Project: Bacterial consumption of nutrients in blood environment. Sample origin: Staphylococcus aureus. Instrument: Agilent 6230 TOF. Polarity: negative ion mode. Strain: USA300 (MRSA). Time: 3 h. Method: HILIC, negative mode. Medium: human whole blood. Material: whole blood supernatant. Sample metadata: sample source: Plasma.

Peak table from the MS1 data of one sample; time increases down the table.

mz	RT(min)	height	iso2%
242.093	0.17	7.2e3	-
295.123	0.25	8.0e3	-
323.157	0.29	8.6e3	-
161.041	0.32	7.8e3	-
164.008	0.32	7.4e3	-
271.074	0.32	6.5e3	-
204.974	0.35	9.2e3	-
214.922	0.35	9.2e3	-
282.975	0.35	7.8e3	-
175.039	0.35	7.6e3	-
214.953	0.35	6.4e3	-
384.146	0.35	6.2e3	-
288.923	0.39	8.0e3	-
224.820	0.39	7.0e3	-
215.022	0.40	7.3e3	-
195.035	0.40	6.1e3	-
355.113	0.44	9.8e3	-
249.958	0.45	1.6e4	-
203.958	0.45	6.8e3	-
1021.605	0.47	1.1e4	-
248.039	0.47	7.9e3	-
204.970	0.49	9.1e3	-
213.956	0.49	8.0e3	-
485.130	0.52	6.1e3	-
395.136	0.54	6.5e3	-
295.128	0.55	8.7e3	-
270.902	0.55	7.6e3	-
118.930	0.55	7.4e3	-
441.104	0.55	6.7e3	-
399.130	0.55	6.5e3	-
164.005	0.55	6.1e3	-
211.940	0.57	2.0e4	-
215.025	0.57	8.4e3	-
111.867	0.59	9.6e3	-
204.973	0.59	9.6e3	-
214.008	0.59	6.2e3	-
1021.628	0.62	1.1e4	-
84.004	0.62	7.7e3	-
323.161	0.64	8.3e3	-
213.957	0.64	7.8e3	-
288.928	0.65	6.9e3	-
403.263	0.65	6.5e3	-
395.140	0.67	7.4e3	-
887.490	0.72	3.5e4	28
723.532	0.72	3.2e4	-
535.180	0.72	1.6e4	-
240.982	0.72	1.3e4	-
293.037	0.72	1.1e4	-
751.563	0.72	9.6e3	-
254.988	0.74	3.4e4	-
507.163	0.74	3.4e4	-
438.041	0.74	2.8e4	-
218.996	0.74	2.5e4	-
508.153	0.74	1.9e4	-
462.089	0.74	1.7e4	-
247.037	0.74	1.6e4	-
1037.997	0.74	1.1e4	-
536.171	0.74	9.4e3	-
493.152	0.74	6.8e3	-
464.085	0.74	6.6e3	-
549.190	0.74	6.3e3	-
382.988	0.75	3.5e4	-
360.991	0.75	3.3e4	-
246.046	0.75	2.7e4	-
190.992	0.75	2.6e4	-
378.031	0.75	2.5e4	-
79.957	0.75	2.3e4	-
57.976	0.75	2.3e4	-
266.887	0.75	2.3e4	-
214.001	0.75	2.1e4	-
606.998	0.75	1.9e4	-
264.888	0.75	1.9e4	-
310.837	0.75	1.8e4	-
208.976	0.75	1.6e4	-
264.924	0.75	1.6e4	-
344.977	0.75	1.6e4	-
286.931	0.75	1.5e4	-
401.011	0.75	1.4e4	-
807.080	0.75	1.4e4	-
812.040	0.75	1.4e4	-
1124.003	0.75	1.3e4	-
224.937	0.75	1.2e4	-
414.978	0.75	1.1e4	-
286.978	0.75	9.5e3	-
308.840	0.75	8.9e3	-
816.997	0.75	8.5e3	-
453.227	0.75	8.3e3	-
837.037	0.75	8.0e3	-
802.127	0.75	7.7e3	-
832.081	0.75	7.6e3	-
420.071	0.75	7.2e3	-
401.201	0.75	7.0e3	-
832.972	0.75	6.3e3	-
409.975	0.75	6.3e3	-
420.939	0.75	6.2e3	-
455.245	0.77	3.6e4	14
427.213	0.77	2.9e4	-
231.009	0.77	2.8e4	-
373.939	0.77	2.3e4	-
371.185	0.77	2.2e4	-
